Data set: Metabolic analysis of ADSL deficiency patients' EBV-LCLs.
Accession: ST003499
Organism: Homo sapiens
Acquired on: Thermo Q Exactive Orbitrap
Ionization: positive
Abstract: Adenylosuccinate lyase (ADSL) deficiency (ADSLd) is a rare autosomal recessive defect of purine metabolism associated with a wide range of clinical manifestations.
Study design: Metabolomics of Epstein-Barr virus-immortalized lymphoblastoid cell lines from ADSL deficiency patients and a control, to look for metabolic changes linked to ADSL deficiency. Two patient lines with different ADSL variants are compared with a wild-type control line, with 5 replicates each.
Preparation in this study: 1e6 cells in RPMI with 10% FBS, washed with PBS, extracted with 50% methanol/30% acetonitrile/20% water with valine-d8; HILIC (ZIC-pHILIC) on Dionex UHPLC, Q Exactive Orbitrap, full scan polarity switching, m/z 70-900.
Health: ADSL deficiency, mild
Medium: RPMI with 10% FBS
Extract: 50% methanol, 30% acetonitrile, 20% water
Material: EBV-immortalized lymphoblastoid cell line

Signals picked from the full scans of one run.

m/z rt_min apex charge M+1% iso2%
203.956 17.93 4.4e5 - - -
162.929 17.93 3.9e5 - - -
140.971 17.93 3.5e5 - - -
305.157 17.93 1.8e5 - - -
120.972 17.93 1.3e5 - - -
216.129 17.93 8.1e4 - - -
140.068 17.95 2.1e5 - - -
242.914 17.95 1.7e5 - - -
201.110 17.95 1.4e5 - - -
349.183 17.95 1.1e5 - - -
107.070 17.95 1.1e5 - - -
257.136 17.95 1.0e5 - - -
243.120 17.95 1.0e5 - - -
202.922 17.97 9.0e5 - - -
256.059 17.97 2.4e5 - - -
186.944 17.97 2.3e5 - - -
204.922 17.97 1.6e5 - - -
296.051 17.97 1.4e5 - - -
252.025 17.97 1.3e5 - - -
393.209 17.97 1.1e5 - - -
352.984 17.97 9.1e4 - - -
212.033 17.99 8.5e5 1 10 -
268.893 17.99 5.8e5 - - -
215.125 17.99 5.8e5 - - -
128.947 17.99 5.6e5 - - -
186.912 17.99 2.7e5 - - -
266.897 17.99 2.2e5 - - -
166.975 17.99 2.1e5 - - -
128.978 17.99 1.8e5 - - -
152.948 17.99 1.7e5 - - -
128.927 17.99 1.7e5 - - -
253.059 17.99 1.4e5 - - -
779.832 17.99 1.1e5 - - -
128.961 18.01 5.6e5 - - -
226.904 18.01 2.9e5 - - -
128.941 18.01 2.8e5 - - -
414.850 18.01 1.6e5 - - -
593.832 18.01 1.2e5 - - -
209.973 18.04 7.5e5 - - -
128.967 18.04 7.2e5 - - -
